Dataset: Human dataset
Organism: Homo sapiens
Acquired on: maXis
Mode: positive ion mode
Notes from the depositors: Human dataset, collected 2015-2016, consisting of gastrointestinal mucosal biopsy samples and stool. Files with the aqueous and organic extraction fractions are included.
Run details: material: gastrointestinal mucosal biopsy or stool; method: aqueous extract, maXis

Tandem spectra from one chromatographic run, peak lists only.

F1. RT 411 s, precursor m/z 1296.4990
102.0575=324,110.0712=805,120.0809=986,129.1022=1000,136.0757=543,
143.1180=387,153.1055=256,173.1274=228,185.0906=281,189.1243=299,
201.1207=241,219.1114=245,284.1259=798,324.1333=282,631.8339=237,
649.5842=252,677.8659=228,702.3815=234,730.8904=286,805.0751=252,
974.1891=237,974.8513=311

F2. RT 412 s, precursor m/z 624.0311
393.9685=42,477.9861=52,540.0030=115,558.0134=48,622.0269=1000

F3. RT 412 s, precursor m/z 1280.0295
103.0514=280,110.0703=322,120.0809=1000,129.1019=975,136.0751=865,
143.1151=283,169.0955=299,189.1221=379,219.1089=388,284.1225=781,
324.1340=341,649.8284=305,656.3435=286,656.5942=423,656.8378=333,
684.8606=291,685.1207=354,685.3629=308,730.6490=407,730.8799=390,
804.3952=365,875.1135=358

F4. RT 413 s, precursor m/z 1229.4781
110.0708=399,120.0789=1000,129.1012=450,136.0750=614,169.0984=320,
183.1107=277,185.1251=312,185.1599=223,189.1213=446,200.1033=240,
226.1144=316,226.1528=268,237.1306=211,244.0963=243,266.1606=293,
284.1214=726,285.1305=286,324.1307=362,329.1909=215,684.8563=256,
842.4233=215,875.4481=248

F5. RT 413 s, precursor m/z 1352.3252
110.0727=467,120.0789=1000,129.1010=640,136.0747=614,143.1167=300,
152.0561=341,169.0954=300,189.1198=278,201.1223=269,204.0867=372,
212.1371=228,226.1199=243,226.1535=288,231.0949=326,245.0756=224,
249.1575=225,284.1221=815,677.8600=252,684.8638=302,688.6676=267,
731.6425=227,913.1406=252

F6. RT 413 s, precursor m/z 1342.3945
103.0556=241,110.0724=595,120.0819=1000,129.1025=895,136.0761=496,
138.0560=260,141.1022=329,157.0965=279,191.1189=301,226.1211=354,
226.1547=316,244.0947=304,284.1246=732,347.1707=252,397.2038=304,
649.8476=259,656.3300=332,684.8622=339,685.1105=392,713.1257=308,
730.9017=281,731.1436=287

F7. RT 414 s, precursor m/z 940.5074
110.0726=626,120.0812=1000,129.1026=958,130.1068=370,136.0758=435,
159.0912=390,166.0591=277,169.1350=245,171.1117=249,173.1286=328,
183.1483=331,185.1641=326,201.1236=260,213.0887=255,216.0999=250,
216.1392=264,223.1549=237,226.1555=252,227.1033=247,237.1361=460,
242.1473=268,284.1267=263

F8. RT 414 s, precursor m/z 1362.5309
110.0722=310,120.0823=1000,129.1016=369,136.0758=479,152.0552=200,
157.0970=233,169.0973=179,173.1310=155,185.1312=170,189.1237=380,
191.1192=240,212.1016=183,226.1201=153,231.1243=179,258.1083=155,
284.1250=282,525.4830=156,649.8433=165,685.1180=171,767.6613=169,
912.8203=167,913.1630=171

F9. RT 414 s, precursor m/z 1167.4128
110.0722=607,120.0802=1000,129.0641=240,129.1022=712,136.0760=974,
141.1040=258,143.1177=256,159.0914=238,173.1264=238,183.1111=332,
186.0770=273,204.0856=282,226.0844=314,226.1185=316,226.1554=363,
235.1236=282,241.1377=268,245.0785=271,259.1111=254,284.1232=346,
582.2828=236,973.8778=236

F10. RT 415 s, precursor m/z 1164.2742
110.0714=252,120.0808=959,129.1026=1000,136.0748=828,138.0525=327,
143.1194=252,169.0984=256,183.1495=220,185.1271=288,199.0694=266,
203.0986=357,204.0868=213,217.1282=227,226.1179=274,234.1230=213,
244.0919=210,270.1505=281,284.1260=386,285.1552=225,525.2939=220,
731.3843=315,762.3867=215

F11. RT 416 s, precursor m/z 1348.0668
101.0713=353,110.0717=320,120.0801=924,129.1029=827,136.0738=1000,
152.0603=428,168.0647=324,189.1227=286,204.0842=308,211.1456=394,
226.1195=298,226.1523=314,245.1303=329,266.1599=335,274.0911=359,
284.1214=898,545.6147=304,631.5610=310,656.8350=306,684.8639=451,
713.1207=382,913.1512=314

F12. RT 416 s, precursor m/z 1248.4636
110.0703=489,120.0796=880,129.1013=816,130.1071=288,136.0741=462,
159.0772=398,161.0943=269,171.1111=277,172.1169=265,183.1116=312,
189.1210=271,191.1176=302,197.1632=267,244.0872=292,258.1083=277,
284.1227=1000,345.1723=304,369.2099=317,631.5793=302,649.3436=364,
656.3163=281,874.7930=319

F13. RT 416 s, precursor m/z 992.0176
102.0551=227,110.0711=484,120.0806=567,129.1021=1000,130.0655=286,
136.0752=409,138.0567=192,173.1289=190,181.0986=216,199.1062=300,
201.0821=213,211.1057=200,213.0887=225,216.0990=224,227.1009=371,
229.0826=252,240.1320=198,244.0930=540,284.1230=302,357.1396=375,
357.1757=224,808.4005=184

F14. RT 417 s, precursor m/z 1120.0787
120.0812=454,129.1014=163,133.0607=137,136.0753=172,197.1272=134,
199.1073=163,216.0956=134,227.1013=187,229.0823=277,235.1060=159,
244.0925=1000,245.0936=133,246.1077=313,319.1970=176,357.1404=706,
357.1751=295,358.1396=133,450.2373=133,470.2237=301,571.2758=155,
581.2754=137,709.3376=148

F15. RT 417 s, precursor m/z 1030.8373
101.0701=257,110.0720=452,120.0809=628,127.0522=227,129.1021=653,
130.0647=286,136.0739=315,138.0560=224,155.1223=305,159.0903=1000,
200.0973=238,244.1336=265,245.0943=489,272.1615=246,311.1726=252,
344.1636=510,373.1339=244,475.2879=400,542.2253=235,561.2508=222,
631.2338=236,737.4173=320

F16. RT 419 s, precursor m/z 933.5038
110.0711=355,120.0812=899,129.0639=227,129.1014=741,136.0751=723,
173.0548=243,173.1257=195,183.1129=226,187.1433=241,199.1087=202,
216.0977=249,227.1032=217,228.1355=281,229.0843=346,231.0986=256,
235.1079=197,244.0928=1000,246.1097=329,250.1164=278,259.0922=236,
357.1385=394,357.1763=221

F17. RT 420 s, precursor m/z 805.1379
110.0718=257,115.0872=144,120.0811=711,129.1019=1000,130.0651=215,
132.0808=186,136.0756=518,159.0906=776,160.0969=148,169.0964=136,
169.1328=135,185.0921=142,185.1282=203,187.0726=195,201.1243=146,
213.0885=266,242.1134=157,254.1472=151,284.1212=236,367.1618=124,
374.1718=135,453.2737=131

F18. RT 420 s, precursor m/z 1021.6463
110.0690=281,120.0810=910,129.1021=1000,130.0634=275,136.0758=476,
159.0908=531,169.0981=193,169.1345=232,197.1250=256,207.1110=229,
213.0853=407,213.1602=208,227.1001=228,258.1231=212,284.1213=265,
286.1236=202,297.1529=271,354.1691=209,454.2389=216,808.9244=205,
809.4278=245,943.5089=214

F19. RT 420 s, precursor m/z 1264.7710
110.0730=246,120.0817=583,129.1018=1000,136.0759=343,138.0633=220,
159.0753=335,159.0892=224,169.0972=223,171.1136=313,201.1234=226,
258.1069=225,275.1691=519,284.1245=316,286.1210=241,373.1468=223,
460.2421=262,514.2103=238,581.2851=234,702.3785=241,893.9948=446,
897.8126=210,1018.7852=250

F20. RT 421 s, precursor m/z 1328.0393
120.0811=329,129.1023=1000,132.1003=217,136.0731=377,159.0736=250,
169.0943=214,171.1125=292,185.1237=214,203.0868=168,229.1551=475,
231.0991=166,237.1259=167,284.1252=529,310.2170=211,460.2534=218,
484.2072=205,496.2084=170,514.2115=195,524.2693=186,713.6290=174,
893.9865=203,1019.5536=177

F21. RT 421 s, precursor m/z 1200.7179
101.0699=342,120.0799=731,129.1017=647,191.1161=231,197.1256=222,
201.1227=215,216.1004=222,226.0815=288,228.1332=231,229.0803=396,
242.1494=307,244.0935=875,244.1273=226,245.0948=285,246.1051=521,
343.1614=227,357.1392=1000,357.1755=438,458.1918=232,470.2245=458,
488.2073=244,489.2109=294

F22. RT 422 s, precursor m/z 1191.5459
104.0526=191,120.0803=507,129.1021=361,133.0604=195,136.0750=464,
159.0776=230,191.1039=317,201.0870=255,228.1334=271,229.0815=438,
244.0921=1000,245.0935=200,246.1086=395,259.0965=197,326.1323=183,
343.1637=216,357.1399=754,357.1715=534,407.1570=184,470.2228=361,
553.2596=205,571.2708=189

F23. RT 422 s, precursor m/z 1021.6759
103.0555=279,110.0698=283,120.0797=648,126.0572=252,129.1022=1000,
136.0738=694,159.0911=905,173.0901=297,185.1286=334,199.1066=243,
200.1415=296,213.0850=267,216.0987=242,216.1314=273,240.1309=253,
254.1513=259,272.1615=262,284.1202=364,297.1589=238,316.1583=242,
427.1779=356,516.2626=252

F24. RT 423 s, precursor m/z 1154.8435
110.0719=302,120.0800=850,129.1023=1000,136.0755=615,143.1148=236,
183.1089=290,201.1231=233,203.0813=307,213.0880=374,213.1584=277,
226.1214=273,240.1295=259,270.1468=254,284.1255=353,297.1559=235,
311.2029=286,374.1743=252,384.2217=231,427.1798=230,477.2380=238,
767.4100=257,893.9797=252

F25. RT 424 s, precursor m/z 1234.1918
110.0709=316,120.0801=858,129.1014=1000,136.0755=803,157.1351=250,
191.1154=292,198.1236=267,200.1060=277,204.0830=328,211.1440=303,
227.1031=341,242.1453=250,244.0907=413,284.1218=508,328.1233=256,
624.5608=258,656.8369=261,674.1008=292,685.8690=322,713.1476=267,
730.8939=256,731.1442=254

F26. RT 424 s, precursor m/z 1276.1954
120.0808=484,129.1013=1000,132.1013=235,136.0773=421,138.0551=244,
157.1329=196,159.0917=186,169.0782=233,183.1474=267,197.0722=793,
199.0704=223,201.1234=251,213.0861=206,231.1059=190,237.1353=238,
284.1219=438,343.1643=186,684.6299=197,684.8689=183,702.6349=213,
730.9017=180,842.0947=201

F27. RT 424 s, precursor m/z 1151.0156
110.0698=302,120.0804=1000,129.1029=933,132.1014=298,136.0760=816,
143.1206=327,159.0927=846,169.1315=429,183.1512=309,197.0680=344,
211.1053=320,215.1357=295,217.0846=298,226.1190=392,226.1513=324,
284.1252=329,446.2060=407,460.2458=347,631.5777=331,649.8318=300,
812.7740=304,865.4545=479

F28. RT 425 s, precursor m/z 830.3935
110.0707=305,119.0490=137,120.0808=758,121.0851=159,129.1024=1000,
130.0638=175,132.0797=209,136.0760=707,141.0658=160,155.0826=204,
159.0912=828,160.0947=141,173.1287=154,183.1494=136,185.1633=169,
201.1234=229,213.0885=177,228.1339=149,231.1058=139,240.1349=152,
286.1387=163,311.1750=139

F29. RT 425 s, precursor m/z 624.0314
477.9883=58,540.0051=110,622.0289=1000

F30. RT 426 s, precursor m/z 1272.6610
120.0813=838,129.1025=742,136.0754=371,138.0553=469,159.0915=432,
168.0663=346,183.1138=307,185.0914=406,197.0739=1000,208.0907=356,
211.1424=408,226.1586=302,227.1024=369,230.0759=319,283.1417=305,
284.1242=553,356.1533=312,397.1982=305,414.2419=292,564.3205=378,
673.8508=297,783.1827=322

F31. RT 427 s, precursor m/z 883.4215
102.0536=139,110.0716=362,120.0810=563,129.1016=1000,130.0652=209,
136.0756=555,141.1024=173,155.0822=184,157.0995=159,159.0906=672,
166.0615=164,169.1329=207,186.1237=180,201.1215=203,211.1487=139,
215.1367=264,216.0983=137,226.1542=140,243.1345=173,245.0751=182,
284.1257=168,437.2383=140

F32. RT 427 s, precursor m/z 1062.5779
91.0518=196,110.0702=299,120.0798=556,126.0526=240,129.1019=1000,
130.0621=363,136.0754=413,159.0909=680,166.0626=225,171.1117=193,
213.0856=228,215.1365=255,217.1316=284,226.1144=212,237.1319=327,
264.0964=241,312.1532=190,414.1994=241,574.2824=225,736.8839=187,
794.3649=191,935.4667=203

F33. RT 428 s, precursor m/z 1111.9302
101.0731=265,110.0704=681,120.0805=725,129.1017=872,136.0742=1000,
155.0814=297,159.0901=844,169.0972=401,173.1272=308,183.1117=314,
197.1297=278,199.0710=295,199.1804=304,204.0869=338,213.0878=347,
226.1539=286,245.1333=275,295.1321=349,429.1816=286,563.2772=278,
780.3860=291,846.4954=267

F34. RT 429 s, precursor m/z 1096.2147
110.0701=376,120.0801=527,129.1024=1000,130.0663=291,136.0764=788,
138.0563=238,143.1165=226,157.0568=244,159.0919=754,183.1511=244,
186.0759=232,186.1212=223,200.1056=244,200.1408=251,201.1191=360,
213.0862=236,216.0979=217,229.1130=217,258.1106=279,284.1236=351,
330.1272=233,396.2281=221

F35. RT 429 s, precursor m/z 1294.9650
103.0566=223,120.0802=1000,129.1029=550,136.0752=748,143.1189=234,
152.0550=399,159.0895=227,183.1486=310,189.1226=347,204.0830=254,
215.1442=225,229.1189=240,266.1594=234,284.1238=281,313.1849=316,
324.2245=277,340.1609=271,358.2127=329,413.2229=234,630.3436=277,
684.8542=244,856.9609=225

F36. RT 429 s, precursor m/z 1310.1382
110.0709=435,120.0807=1000,129.1043=499,132.1024=515,136.0759=833,
159.0898=744,169.0998=359,185.1660=364,189.1223=323,201.1187=460,
204.0855=334,217.0866=398,226.0815=288,279.0909=291,284.1241=297,
325.1890=380,353.1771=364,656.3290=355,684.8635=332,731.1425=345,
842.0942=293,1131.5502=300

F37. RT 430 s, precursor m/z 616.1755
129.1038=29,498.1540=32,540.0013=21,543.1422=20,544.1552=21,
555.1655=42,557.1613=437,558.1647=169,559.1671=48,614.1763=90,
616.1746=1000

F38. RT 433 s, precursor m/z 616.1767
498.1500=46,555.1649=34,556.1700=20,557.1621=460,558.1650=174,
559.1671=42,614.1812=85,616.1760=1000

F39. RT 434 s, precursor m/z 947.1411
103.0544=325,110.0714=692,120.0801=764,129.1032=775,136.0746=1000,
159.0901=785,169.1298=250,173.1308=318,183.1106=222,183.1475=229,
185.1303=248,200.1360=295,207.1100=229,215.1371=262,229.1143=368,
235.1087=224,242.1507=338,245.1255=244,249.1203=312,258.1074=238,
616.1815=361,795.3992=259

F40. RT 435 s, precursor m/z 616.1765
498.1484=43,555.1672=35,557.1632=446,558.1664=169,559.1674=45,
614.1785=76,616.1766=1000

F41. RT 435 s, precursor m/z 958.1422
104.0523=155,110.0714=360,120.0800=400,129.1025=747,130.0670=171,
136.0755=1000,159.0918=336,171.1148=210,181.0960=203,183.1517=205,
185.0915=157,187.0722=154,197.1278=203,204.0905=153,226.1180=205,
227.0631=176,229.1176=178,256.1341=156,297.1314=155,369.2083=163,
446.2172=171,616.1768=419

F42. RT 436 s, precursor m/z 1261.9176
120.0808=711,129.1018=412,136.0741=472,183.1483=303,204.1331=578,
211.1428=358,244.0919=292,314.1153=483,315.1269=331,317.2166=361,
326.1686=1000,454.2278=516,616.1758=380,631.3368=443,741.3199=371,
794.3993=716,795.4027=305,907.4858=639,908.4880=322,1020.5703=480,
1021.5754=310,1091.6064=420

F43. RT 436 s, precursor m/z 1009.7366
120.0804=1000,129.1016=532,136.0750=911,171.1116=245,183.1490=509,
204.1337=419,217.0633=329,244.0914=498,284.1953=352,314.1156=359,
315.1265=567,326.1695=718,346.1735=272,428.2125=299,454.2291=281,
478.1898=240,525.2645=262,631.3369=304,794.4017=759,795.4024=343,
907.4853=620,908.4871=317

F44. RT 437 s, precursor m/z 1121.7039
120.0798=645,129.1015=434,136.0751=860,183.1482=386,204.1329=631,
217.0629=355,244.0920=459,314.1162=620,315.1274=464,326.1694=1000,
428.2120=250,429.1783=267,454.2268=513,525.2640=294,631.3376=420,
741.3187=348,794.4005=884,795.4052=350,907.4821=674,1020.5696=398,
1021.5688=293,1091.6064=455

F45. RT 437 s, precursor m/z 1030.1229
110.0710=241,120.0798=730,129.1018=754,130.0659=252,136.0746=634,
143.1145=188,159.0893=296,183.1484=249,214.1515=148,237.1268=157,
244.0916=239,258.1117=152,314.1191=154,315.1273=171,326.1665=296,
357.2174=161,369.2098=182,428.2104=148,454.2325=272,455.2406=149,
616.1731=1000,617.1752=374

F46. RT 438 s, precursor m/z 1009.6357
120.0807=1000,129.1017=553,136.0752=921,157.1326=224,183.1484=491,
185.1272=215,204.1334=407,211.1424=268,217.0631=276,242.1491=236,
244.0924=514,284.1955=311,314.1157=318,315.1275=524,326.1692=733,
454.2285=287,525.2646=273,631.3373=297,794.4006=803,795.4036=340,
907.4843=534,908.4863=250

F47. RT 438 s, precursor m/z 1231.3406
110.0695=66,120.0800=156,129.1010=139,136.0746=97,231.0967=48,
237.1316=50,302.2076=66,420.2259=50,498.1503=55,542.1342=69,
569.1779=56,571.1765=223,572.1760=136,597.1616=62,613.1704=82,
615.1650=1000,616.1710=480,617.1755=169,618.1803=75,875.0999=47,
1229.3542=61,1231.3422=395

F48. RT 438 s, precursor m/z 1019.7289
120.0797=816,129.1018=826,136.0746=1000,183.1473=782,201.0680=368,
204.1325=565,217.0629=529,242.1485=427,244.0911=989,284.1964=330,
298.1002=337,314.1146=397,315.1277=739,326.1698=836,388.2523=366,
454.2269=317,478.1900=311,525.2646=410,591.2716=321,794.4020=639,
795.4045=417,907.4838=516

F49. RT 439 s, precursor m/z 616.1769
498.1501=35,555.1671=26,557.1635=417,558.1667=157,559.1696=23,
614.1813=57,616.1779=1000

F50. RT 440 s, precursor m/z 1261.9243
120.0806=331,129.1022=320,136.0753=357,183.1487=235,204.1338=723,
314.1168=521,315.1282=422,317.2174=263,326.1710=1000,454.2293=503,
525.2650=312,616.1761=339,631.3400=354,741.3224=532,794.4019=795,
795.4065=330,907.4873=684,908.4890=373,1020.5704=532,1021.5734=337,
1091.6068=495,1092.6093=302

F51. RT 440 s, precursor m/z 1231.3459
110.0692=52,120.0805=69,129.1008=66,136.0753=94,498.1487=94,
571.1765=225,572.1793=170,597.1561=48,613.1743=67,614.1745=47,
615.1675=1000,616.1697=509,617.1791=164,1229.3448=61,1231.3512=267

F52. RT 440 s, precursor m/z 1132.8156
120.0808=443,129.1025=321,136.0755=344,157.1343=170,183.1494=259,
204.1350=315,244.0911=284,278.1106=196,286.1241=166,314.1151=497,
315.1285=243,326.1714=479,428.2150=166,454.2314=235,525.2661=267,
616.1752=1000,617.1761=407,794.4000=355,795.4045=255,907.4882=273,
1020.5748=234,1092.6152=198

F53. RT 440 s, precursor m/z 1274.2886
120.0811=282,129.1019=365,136.0744=230,183.1505=259,204.1337=457,
314.1158=445,326.1703=632,454.2278=210,525.2644=240,571.1744=360,
615.1693=1000,616.1742=661,617.1769=299,631.3384=308,741.3265=312,
794.4053=367,795.4054=215,907.4852=422,1020.5717=277,1091.6079=198,
1231.3474=579,1232.3497=348

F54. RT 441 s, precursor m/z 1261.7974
120.0804=356,129.1026=353,136.0759=357,183.1481=375,204.1332=818,
314.1158=633,315.1274=369,317.2168=245,326.1700=1000,454.2282=645,
525.2651=296,616.1744=433,631.3408=533,741.3219=589,794.4035=981,
795.4061=397,907.4871=629,908.4897=385,1020.5707=708,1021.5727=367,
1091.6074=479,1092.6134=309

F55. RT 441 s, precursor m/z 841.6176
120.0807=865,129.1023=677,136.0755=1000,157.1326=153,171.1128=194,
183.1488=234,185.1267=192,204.1340=218,221.1283=239,240.1323=147,
242.1508=227,244.0925=503,284.1966=230,313.1861=150,315.1290=301,
317.2194=144,326.1704=358,428.2133=165,454.2305=195,525.2654=228,
616.1747=144,794.4025=335

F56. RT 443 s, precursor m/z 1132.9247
120.0803=615,129.1020=530,136.0753=429,157.1330=224,183.1486=278,
185.1295=254,204.1337=462,211.1438=212,242.1497=256,244.0928=303,
284.1968=305,314.1156=644,315.1273=408,326.1702=563,427.1972=203,
454.2308=461,616.1748=1000,617.1767=531,631.3357=217,794.4031=601,
795.4019=234,907.4851=362

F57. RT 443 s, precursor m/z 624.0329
477.9879=57,540.0052=138,558.0151=48,622.0294=1000

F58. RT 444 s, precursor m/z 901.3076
110.0704=219,120.0800=429,129.1020=578,132.0780=119,136.0764=296,
159.0916=286,169.0947=122,181.0982=121,183.1485=135,185.1622=138,
189.0860=111,201.1237=129,211.1423=134,213.0860=145,217.0775=123,
226.1144=122,235.1388=110,241.0819=124,614.1802=112,616.1743=1000,
617.1790=432,618.1786=159

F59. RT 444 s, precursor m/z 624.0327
477.9884=47,540.0052=128,622.0294=1000

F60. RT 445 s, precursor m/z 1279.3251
120.0800=262,129.1021=130,136.0747=115,315.1267=94,324.1256=80,
326.1712=202,427.2066=91,429.1774=84,454.2311=80,571.1782=226,
572.1819=120,598.1589=81,615.1677=1000,616.1725=606,617.1764=209,
794.3903=108,908.4971=83,912.7855=87,1231.3495=467,1232.3473=305,
1233.3477=141,1234.3595=132

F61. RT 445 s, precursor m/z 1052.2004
110.0717=405,120.0803=913,129.1026=678,132.0802=247,136.0760=821,
155.0835=430,185.1293=341,186.0869=293,201.0803=297,201.1212=522,
227.1011=270,229.1189=391,242.1479=351,244.0922=279,299.1378=264,
302.1467=258,314.1717=274,324.1534=249,616.1740=1000,617.1748=418,
652.0048=370,652.3391=295

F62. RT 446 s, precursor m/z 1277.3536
103.0566=131,110.0701=180,120.0813=174,129.1012=270,136.0746=206,
171.1117=136,173.0773=162,183.1503=130,204.1351=215,284.1186=160,
326.1752=219,454.2304=122,525.2665=157,542.2370=131,571.1758=229,
572.1808=131,615.1671=1000,616.1742=646,617.1765=378,1231.3469=314,
1232.3483=461,1233.3383=134

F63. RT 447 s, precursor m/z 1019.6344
101.0725=155,120.0801=1000,129.1017=687,136.0753=474,156.0484=166,
183.1484=232,185.1282=274,204.1355=178,215.1398=222,217.0640=253,
242.1487=216,244.0949=334,264.1464=156,315.1306=271,326.1717=459,
357.1763=202,390.1746=165,454.2303=235,499.2719=158,616.1741=266,
794.3984=284,908.4901=187
